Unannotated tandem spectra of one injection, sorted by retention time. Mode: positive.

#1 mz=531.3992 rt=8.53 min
# dominant (above 50% of base peak)
117.0901; 115.1100; 175.1303
# major (20-50%)
173.1531; 115.0741; 233.1737
# minor (5-20%)
349.2667; 176.1321; 291.2195; 135.0998; 483.3540; 407.2966; 234.1757; 465.3369; 350.2577; 101.0709; 119.1049; 159.1331

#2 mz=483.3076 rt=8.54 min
# dominant (above 50% of base peak)
483.3080
# trace (below 5%)
95.0842; 229.1409; 321.1296; 295.2394; 441.3005; 247.1819; 409.3005; 425.2478; 481.3815; 313.2705; 481.2303; 450.2283; 465.2268; 235.1299; 269.1458; 481.2745; 462.4313

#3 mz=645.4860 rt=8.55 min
# dominant (above 50% of base peak)
645.4843
# minor (5-20%)
643.4914; 273.1649; 233.1714; 643.4453; 419.3031; 326.2194; 203.1306; 355.2784; 629.5671; 161.1327; 642.4826; 189.1811; 335.2314
# trace (below 5%)
175.1317; 371.1140; 465.3302; 365.2231

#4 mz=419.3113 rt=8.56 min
# dominant (above 50% of base peak)
419.3147
# minor (5-20%)
257.0511; 417.2997; 417.2245; 204.1091; 402.3683; 321.1385; 301.9728; 417.2558; 211.0951; 265.2109; 183.1358; 148.1155; 297.2536
# trace (below 5%)
417.6958

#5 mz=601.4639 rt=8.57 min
# dominant (above 50% of base peak)
601.4583
# minor (5-20%)
599.4370; 598.4265; 99.0819
# trace (below 5%)
233.1236; 339.2698; 100.0741; 264.1825; 323.2931; 267.1542; 311.2720; 411.3703; 103.0737; 219.1593; 345.1977; 217.1506; 285.2300; 375.2600

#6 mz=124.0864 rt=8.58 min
# dominant (above 50% of base peak)
124.0866
# trace (below 5%)
93.1180

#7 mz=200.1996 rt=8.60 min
# dominant (above 50% of base peak)
200.2011
# minor (5-20%)
199.1497; 200.3785; 199.0967; 200.4546

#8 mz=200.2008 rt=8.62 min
# dominant (above 50% of base peak)
200.2000
# minor (5-20%)
105.0697

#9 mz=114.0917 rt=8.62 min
# dominant (above 50% of base peak)
114.0912
# minor (5-20%)
113.1101

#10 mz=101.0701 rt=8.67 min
# dominant (above 50% of base peak)
101.0717
# minor (5-20%)
100.0747
# trace (below 5%)
100.9468

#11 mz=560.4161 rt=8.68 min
# dominant (above 50% of base peak)
117.0911; 173.1542; 175.1329; 115.1119
# major (20-50%)
233.1732
# minor (5-20%)
291.2164; 349.2575; 231.1959; 176.1387; 115.0732; 234.1781; 174.1572; 101.0942; 118.0967
# trace (below 5%)
407.2950; 465.3397; 425.3044; 116.1181

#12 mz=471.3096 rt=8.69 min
# dominant (above 50% of base peak)
471.3100
# minor (5-20%)
123.0805; 125.0568; 171.1162; 297.0550; 215.1747; 329.2015; 179.1388; 171.1388; 187.0901; 371.1609; 271.1140; 255.2275
# trace (below 5%)
455.3045; 384.1847; 450.3697

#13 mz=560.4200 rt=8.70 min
# dominant (above 50% of base peak)
173.1540; 117.0906; 115.1111; 175.1317
# major (20-50%)
233.1728; 291.2183
# minor (5-20%)
174.1571; 101.0960; 349.2533; 407.2991; 159.1368; 116.1156; 176.1362; 115.0737; 231.1915; 234.1763; 99.0795; 408.3062

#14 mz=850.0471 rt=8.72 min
# dominant (above 50% of base peak)
808.0010; 850.0508
# major (20-50%)
809.0035
# minor (5-20%)
675.9833; 299.9294; 563.9620; 543.9555; 359.9552; 847.6193; 655.9809; 810.0342
# trace (below 5%)
389.2608; 264.1543; 676.8421; 445.2993; 265.1452; 431.9615; 162.0154

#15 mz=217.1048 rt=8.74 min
# dominant (above 50% of base peak)
217.1028
# minor (5-20%)
217.1914; 217.1592
# trace (below 5%)
217.1390

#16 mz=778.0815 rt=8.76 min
# dominant (above 50% of base peak)
693.9930
# major (20-50%)
117.0906; 175.1336; 778.0835
# minor (5-20%)
694.9792; 736.0375; 317.9408; 429.9542; 357.9496; 115.0726; 233.1700; 545.3628; 164.9560; 561.9716; 244.1718; 244.9327; 776.5135; 256.9668

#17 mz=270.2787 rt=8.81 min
# dominant (above 50% of base peak)
217.1858; 114.1021; 243.2327; 133.1037

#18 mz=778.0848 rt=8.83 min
# dominant (above 50% of base peak)
693.9883
# major (20-50%)
736.0296; 778.0822; 561.9730
# minor (5-20%)
225.9306; 175.1317; 694.9995; 737.0239; 248.9210; 295.1957; 245.9369; 297.9293; 429.9601; 449.9598; 254.9718; 338.9436
# trace (below 5%)
149.1352; 193.1462

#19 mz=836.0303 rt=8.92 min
# dominant (above 50% of base peak)
836.0222; 808.0147
# major (20-50%)
291.2214; 174.1579; 241.2149; 175.1349
# minor (5-20%)
233.1844; 173.1537; 271.9496; 233.2077; 809.0189; 507.3306; 117.0881; 517.9606; 243.1702; 313.2758; 299.9284; 81.0284

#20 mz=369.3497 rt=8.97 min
# dominant (above 50% of base peak)
369.3474; 216.1853; 97.1039
# major (20-50%)
285.0149; 136.1071; 90.0454; 184.0714; 367.3327; 195.1258; 121.1094; 229.1888; 202.1734; 334.2493; 165.1672; 147.1135; 219.2064; 288.2660; 324.2864

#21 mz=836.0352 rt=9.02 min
# dominant (above 50% of base peak)
836.0266; 808.0040
# major (20-50%)
117.0902; 173.1522; 175.1299; 166.0979; 236.9548; 174.1572; 153.0597; 272.1948
# minor (5-20%)
285.2640; 159.1366; 233.1678; 359.9412; 809.0091; 251.1926; 322.9311; 425.3186

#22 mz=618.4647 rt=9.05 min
# dominant (above 50% of base peak)
117.0906; 173.1528; 175.1326; 115.1115; 233.1745
# major (20-50%)
291.2162
# minor (5-20%)
231.1940; 174.1555; 349.2578; 234.1776; 115.0753; 101.0959; 407.2986; 118.0956; 99.0808
# trace (below 5%)
176.1365; 116.1140; 159.1356

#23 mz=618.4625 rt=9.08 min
# dominant (above 50% of base peak)
117.0909; 173.1533; 115.1112; 175.1326
# major (20-50%)
233.1739; 291.2162
# minor (5-20%)
174.1570; 115.0754; 231.1947; 349.2594; 101.0965; 234.1780; 176.1366; 407.3015; 465.3390
# trace (below 5%)
118.0946; 159.1370; 173.1177

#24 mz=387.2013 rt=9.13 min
# dominant (above 50% of base peak)
387.1975
# major (20-50%)
385.2564
# minor (5-20%)
174.9940; 215.0647; 160.1321; 367.2644; 300.0595; 283.1572; 385.2938; 297.0836

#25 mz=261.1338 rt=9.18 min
# dominant (above 50% of base peak)
183.0897; 233.1892

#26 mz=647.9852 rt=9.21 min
# dominant (above 50% of base peak)
173.1535; 117.0912; 115.1119; 175.1336; 233.1749
# major (20-50%)
291.2153
# minor (5-20%)
174.1572; 349.2576; 231.1957; 176.1354; 407.3001; 115.0760; 234.1751; 118.0962
# trace (below 5%)
116.1148; 101.0953; 231.1588; 523.3774

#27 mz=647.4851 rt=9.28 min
# dominant (above 50% of base peak)
117.0908; 173.1525; 175.1335; 115.1107; 233.1747
# major (20-50%)
291.2180
# minor (5-20%)
231.1957; 174.1559; 115.0740; 349.2590; 101.0946; 232.1967; 176.1373; 99.0828; 159.1376; 234.1767; 289.2377; 407.2924

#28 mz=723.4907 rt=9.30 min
# dominant (above 50% of base peak)
663.4528; 664.4546; 551.3271; 439.2051; 495.2621
# major (20-50%)
496.2737; 607.3969; 552.3306; 157.1219; 383.1462; 117.0901; 608.3917; 440.2087; 327.0774
# minor (5-20%)
384.1463; 665.4618; 159.1363; 233.1767

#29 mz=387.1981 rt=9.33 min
# dominant (above 50% of base peak)
387.2025
# major (20-50%)
123.0795; 207.1468; 342.1768; 385.1964; 343.2060
# minor (5-20%)
385.2904; 385.2638; 166.0951; 203.1033; 159.1261; 315.0784

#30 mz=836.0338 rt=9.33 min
# dominant (above 50% of base peak)
836.0266
# major (20-50%)
808.0046; 87.0467; 203.1292; 320.9228; 675.9852; 254.9691; 832.6157; 81.0302; 809.0298; 161.1127; 296.2665; 173.1558; 215.1642; 375.2191; 383.0847; 503.3551; 545.3658

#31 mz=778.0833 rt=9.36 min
# dominant (above 50% of base peak)
693.9883
# major (20-50%)
778.0818
# minor (5-20%)
736.0272; 694.9919; 317.9369; 283.2574; 357.9483; 226.9129
# trace (below 5%)
561.9686; 581.9905; 247.9012; 195.1719; 243.9366; 256.9842; 581.9592; 215.1207; 245.2075; 246.9268

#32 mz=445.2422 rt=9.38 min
# dominant (above 50% of base peak)
443.3340; 429.0872; 443.1911
# major (20-50%)
349.1508; 149.0248; 253.1771; 378.2639; 309.2089; 400.2280; 296.1818
# minor (5-20%)
135.1131

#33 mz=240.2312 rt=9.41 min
# dominant (above 50% of base peak)
240.2292
# minor (5-20%)
223.1744; 164.0816; 221.1598; 125.0986; 200.1984

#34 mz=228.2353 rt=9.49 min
# dominant (above 50% of base peak)
210.1566; 204.0235; 211.1256; 191.1423

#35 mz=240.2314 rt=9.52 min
# dominant (above 50% of base peak)
240.2343
# minor (5-20%)
169.0909; 101.0572; 177.1154; 139.0113
# trace (below 5%)
163.0816; 183.0860

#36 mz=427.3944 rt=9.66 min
# dominant (above 50% of base peak)
427.3997; 191.1845; 409.3789; 113.1362
# major (20-50%)
175.1513; 229.1945; 241.1915; 133.0529; 133.1000; 187.1487; 179.1811; 233.1792; 143.9562; 97.1086; 185.1223; 235.1307; 245.2239; 407.3338

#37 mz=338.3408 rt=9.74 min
# dominant (above 50% of base peak)
338.3360
# major (20-50%)
277.0970; 336.2217; 321.1736; 319.1005; 291.1573; 150.0594; 180.0910; 231.0818; 109.1023; 198.1778
# minor (5-20%)
321.3108; 190.0374; 321.1327

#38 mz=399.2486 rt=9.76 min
# dominant (above 50% of base peak)
299.1682
# minor (5-20%)
266.1068; 256.2183; 397.1811; 287.0194; 397.2050; 255.1412; 323.2436; 302.1236; 199.0700; 365.3413; 300.1698; 365.1125
# trace (below 5%)
368.8581

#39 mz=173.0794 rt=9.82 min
# dominant (above 50% of base peak)
173.0805
# minor (5-20%)
173.1740; 172.1609; 173.3601

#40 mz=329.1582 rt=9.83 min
# dominant (above 50% of base peak)
214.0762; 270.2834; 327.1775; 173.0940; 327.2390; 271.1678; 235.2006; 327.3364
# major (20-50%)
139.0383; 270.1673; 176.9830

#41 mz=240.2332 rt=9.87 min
# dominant (above 50% of base peak)
240.2344
# minor (5-20%)
199.0396; 135.1231; 210.9222; 222.1603; 200.2037; 159.0646
# trace (below 5%)
80.9474; 181.0304

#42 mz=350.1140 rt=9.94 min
# dominant (above 50% of base peak)
309.0869; 268.0597
# major (20-50%)
311.0809
# minor (5-20%)
270.0571; 310.0877; 269.0618; 228.0225; 121.9660
# trace (below 5%)
204.0170; 229.0095; 227.0272; 251.0464; 231.0145; 280.9167; 252.0156; 285.8579; 292.0580; 229.0314

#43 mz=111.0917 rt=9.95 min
# dominant (above 50% of base peak)
111.0934; 100.0128; 100.9473; 97.0068
# major (20-50%)
98.9621; 99.9523

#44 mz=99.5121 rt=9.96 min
# dominant (above 50% of base peak)
97.0108
# major (20-50%)
84.9419; 98.0074; 90.9489

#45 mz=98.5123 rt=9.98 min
# dominant (above 50% of base peak)
97.0118; 87.0032
# minor (5-20%)
87.0979

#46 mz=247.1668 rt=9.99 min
# dominant (above 50% of base peak)
247.1692; 124.0863
# minor (5-20%)
165.1184; 222.9749; 189.1239
# trace (below 5%)
215.9009; 159.9805; 169.9993; 172.9655; 222.8831; 219.8743; 226.8910; 231.1409; 208.8868; 174.8946; 181.9756; 220.9066; 243.1830

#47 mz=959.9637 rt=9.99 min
# dominant (above 50% of base peak)
959.9704
# trace (below 5%)
957.9988; 347.7451; 712.0179; 922.0110; 278.9025; 290.8711; 327.2039; 680.9164; 225.1671; 420.6626; 167.9707; 265.0013; 529.1136; 354.9583; 517.9603; 670.6844; 944.1284

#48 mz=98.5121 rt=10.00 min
# dominant (above 50% of base peak)
87.0041; 96.0081
# major (20-50%)
95.0108; 97.0044; 90.9517; 95.0352

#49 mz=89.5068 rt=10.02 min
# dominant (above 50% of base peak)
87.0042
# trace (below 5%)
82.9971; 88.0051; 81.9363

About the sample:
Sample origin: Homo sapiens
Acquired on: maXis
Preparation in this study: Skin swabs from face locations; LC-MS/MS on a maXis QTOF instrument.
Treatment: Colgate facial cleanser
Material: facial skin swab
Time: day 1, 24 hours after first use
Study: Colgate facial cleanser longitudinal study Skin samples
